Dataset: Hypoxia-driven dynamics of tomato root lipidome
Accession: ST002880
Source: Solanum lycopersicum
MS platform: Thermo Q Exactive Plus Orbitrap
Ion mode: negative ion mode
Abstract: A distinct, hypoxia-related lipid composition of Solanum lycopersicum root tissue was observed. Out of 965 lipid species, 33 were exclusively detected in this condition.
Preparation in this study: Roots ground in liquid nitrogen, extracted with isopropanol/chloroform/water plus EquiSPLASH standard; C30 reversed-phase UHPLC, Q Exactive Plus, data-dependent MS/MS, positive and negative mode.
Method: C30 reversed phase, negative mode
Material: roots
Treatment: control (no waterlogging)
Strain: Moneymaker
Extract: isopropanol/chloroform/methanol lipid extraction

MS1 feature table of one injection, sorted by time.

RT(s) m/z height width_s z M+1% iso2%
741 335.8561 8.7e4 14 - - -
741 779.4988 8.7e4 6 - - -
741 332.8553 8.5e4 13 - - -
741 663.4513 7.9e4 6 - - -
741 144.9798 7.8e4 24 - - -
741 338.8576 7.4e4 11 - - -
742 101.9324 7.9e5 11 - - -
742 117.9178 7.0e5 34 - - -
742 134.8934 6.5e5 16 - - -
742 145.9301 5.3e5 27 - - -
742 817.5145 4.8e5 16 1 47 16
742 647.3892 2.2e5 19 1 40 -
742 336.8557 2.0e5 14 - - -
742 115.9156 1.7e5 18 - - -
742 112.9875 1.1e5 35 - - -
742 159.8929 1.1e5 13 - - -
742 190.9205 8.5e4 29 - - -
742 159.9817 7.7e4 30 - - -
744 750.5077 2.3e5 9 1 40 -
744 705.4718 1.0e5 16 1 32 -
744 693.4725 9.9e4 10 1 39 -
744 112.9808 9.3e4 6 - - -
744 152.0342 7.8e4 38 - - -
750 975.4911 9.5e4 22 - - -
753 547.3367 1.1e5 21 - - -
757 826.4790 1.6e5 17 1 51 -
758 754.5036 1.2e5 6 1 50 -
761 719.4877 9.6e4 18 1 49 -
762 766.5386 1.1e5 16 - - -
763 537.4315 2.4e5 8 1 46 -
763 661.4414 1.9e5 13 1 53 -
763 713.4959 1.2e5 7 1 26 -
764 742.5480 6.6e5 8 1 43 11
764 791.5309 1.1e5 7 1 57 -
764 947.5936 9.2e4 8 1 51 -
764 889.5311 8.7e4 7 1 54 -
766 959.5951 8.2e5 9 1 49 22
766 985.6108 6.2e5 7 1 51 17
766 765.5165 8.4e4 9 - - -
767 784.5137 3.6e5 11 1 48 17
767 557.3783 2.5e5 14 1 31 -
767 313.0787 1.7e5 11 - - -
767 239.0596 1.4e5 11 - - -
767 165.0399 1.2e5 11 - - -
767 956.2317 1.1e5 11 1 38 -
769 585.4314 2.0e5 12 1 42 14
769 157.0496 1.0e5 385 - - -
771 118.9229 3.5e5 13 - - -
771 146.9224 3.4e5 98 - - -
771 840.5457 2.5e5 11 1 56 -
771 145.9301 2.4e5 16 - - -
771 113.0231 1.7e5 14 - - -
771 439.0517 1.5e5 10 1 17 -
771 112.9802 1.3e5 17 - - -
771 173.9254 1.0e5 15 - - -
771 695.4666 9.7e4 14 1 41 -
772 859.5345 5.2e5 13 1 49 16
772 758.4984 2.4e5 10 1 55 9
772 767.5322 2.2e5 10 1 37 -
772 814.5608 2.0e5 11 1 45 14
772 726.5510 1.3e5 14 1 55 -
772 160.9174 1.1e5 16 - - -
772 117.9237 1.0e5 16 - - -
772 158.9675 8.4e4 15 - - -
772 101.9400 7.4e4 16 - - -
772 159.0394 7.4e4 13 - - -
772 128.9273 7.4e4 19 - - -
774 886.5358 4.2e5 11 1 54 22
774 112.9809 1.1e5 11 - - -
774 101.9227 8.4e4 18 - - -
774 158.9814 8.2e4 22 - - -
776 212.9104 6.0e5 20 - - -
776 571.3940 4.5e5 10 1 35 -
776 101.9323 3.5e5 19 - - -
776 134.8934 2.8e5 10 - - -
776 163.0323 1.3e5 79 - - -
776 179.0277 1.2e5 15 - - -
776 617.3999 8.5e4 8 - - -
776 115.9151 7.9e4 22 - - -
777 383.3533 7.9e5 16 1 31 6
777 259.9007 2.2e5 10 - - -
777 178.0436 1.2e5 25 - - -
777 336.8558 1.0e5 10 - - -
777 643.1792 1.0e5 8 - - -
777 256.9063 9.7e4 11 - - -
777 162.0245 8.1e4 23 - - -
779 200.8583 5.3e5 10 - - -
779 201.8585 1.1e5 11 - - -
779 157.9000 7.8e4 15 - - -
780 136.8904 3.8e5 11 - - -
780 135.8936 1.5e5 11 - - -
782 845.4282 5.3e5 10 1 55 19
784 842.4284 2.6e5 8 1 61 23
784 838.4341 1.6e5 13 1 56 28
787 707.4871 8.8e4 8 - - -
788 471.3416 4.4e5 11 1 33 -
788 561.5231 7.8e4 7 1 40 -
788 517.3471 7.4e4 13 1 40 -
789 702.4987 1.4e5 14 - - -
789 887.4387 8.8e4 21 1 68 -
789 852.5755 8.2e4 13 1 49 -
790 760.5581 1.4e5 7 1 37 -
795 598.5059 2.7e5 12 1 44 19
795 599.4254 9.9e4 14 - - -
798 753.5423 1.7e5 10 1 38 -
798 771.5199 1.1e5 16 - - -
798 739.4540 9.9e4 14 1 61 -
799 756.5190 3.8e5 10 1 51 15
800 596.4901 2.6e5 15 1 39 -
800 710.4672 1.1e5 9 - - -
800 112.9459 1.1e5 11 - - -
800 711.4701 8.5e4 8 - - -
802 664.4779 8.5e4 11 1 47 -
807 113.9249 5.0e5 5 - - -
807 835.5589 1.5e5 13 1 44 -
808 859.5345 2.9e5 8 1 43 13
808 112.9801 1.6e5 21 - - -
808 112.9448 1.5e5 27 - - -
808 173.9253 1.0e5 37 - - -
809 973.6108 4.0e5 13 1 54 22
809 756.5627 9.3e4 10 1 51 -
811 776.5452 3.0e5 15 1 46 15
811 113.0230 1.9e5 21 - - -
811 115.9150 1.1e5 10 - - -
811 798.5294 1.0e5 8 1 56 -
813 625.4410 3.8e5 11 1 32 8
813 158.9675 1.2e5 14 - - -
813 159.0389 1.1e5 21 - - -
813 671.4468 1.0e5 10 1 36 -
814 100.9245 4.1e5 15 1 9 -
814 134.9206 2.0e5 17 - - -
814 219.8782 2.0e5 24 - - -
814 220.8771 1.9e5 34 - - -
814 101.9400 9.6e4 23 - - -
814 644.1806 8.6e4 21 - - -
814 184.8890 8.3e4 32 - - -
816 118.9229 5.7e5 13 - - -
816 113.0238 1.8e5 15 - - -
816 484.2502 1.3e5 11 - - -
816 162.8924 1.1e5 37 - - -
816 114.9885 1.0e5 39 - - -
816 160.8916 8.7e4 28 - - -
816 557.3782 8.2e4 15 1 53 -
816 189.8882 7.6e4 22 - - -
818 571.3939 3.6e5 15 1 32 -
818 599.4256 2.1e5 16 1 44 -
818 772.5139 2.1e5 10 1 38 -
818 739.5407 1.9e5 10 - - -
818 102.9306 1.8e5 21 - - -
818 112.9810 1.7e5 21 - - -
818 786.5741 1.0e5 16 1 57 -
818 116.9237 1.0e5 13 - - -
818 439.2520 9.5e4 10 - - -
818 119.9230 8.4e4 21 - - -
818 116.8855 7.4e4 24 - - -
819 793.5143 2.9e5 15 1 53 18
819 643.1788 1.5e5 22 - - -
819 224.8799 1.2e5 31 - - -
819 537.4316 1.2e5 14 1 41 -
819 115.8797 1.0e5 18 - - -
819 115.9610 1.0e5 10 - - -
819 737.5470 9.0e4 8 1 27 -
819 158.9109 8.7e4 19 - - -
819 115.9405 7.6e4 14 - - -
819 781.5480 7.4e4 13 - - -
821 130.9277 3.4e5 17 - - -
821 439.0517 2.1e5 23 1 25 -
821 112.9803 1.6e5 26 - - -
821 115.9149 1.4e5 13 - - -
821 226.9782 1.2e5 22 - - -
821 485.0416 1.1e5 19 1 46 -
821 115.9159 1.0e5 13 - - -
821 180.9726 7.8e4 26 - - -
821 597.1888 7.7e4 18 1 42 -
821 144.9163 7.5e4 22 - - -
822 133.9224 7.8e5 18 1 9 -
822 114.9327 6.1e5 22 - - -
822 100.9245 4.4e5 11 - - -
822 145.9301 4.0e5 21 - - -
822 585.4098 3.6e5 14 1 42 -
822 222.8778 2.9e5 32 - - -
822 303.8986 2.5e5 18 1 30 -
822 764.5229 1.7e5 11 1 44 -
822 336.8556 1.6e5 16 1 18 44
822 101.9227 1.4e5 21 - - -
822 190.8876 1.2e5 35 - - -
822 631.4156 1.2e5 13 1 42 -
822 819.5303 1.2e5 13 1 48 -
822 112.9875 1.2e5 27 - - -
822 330.8571 1.1e5 18 - - -
822 218.8775 1.1e5 32 - - -
822 157.9000 9.8e4 22 - - -
822 156.8939 9.3e4 22 - - -
822 200.8507 8.5e4 18 - - -
824 101.9323 7.0e5 21 - - -
824 142.9278 6.0e5 21 - - -
824 134.8934 5.6e5 19 - - -
824 189.9204 5.3e5 26 - - -
824 259.9007 4.3e5 16 - - -
824 199.8504 2.9e5 19 - - -
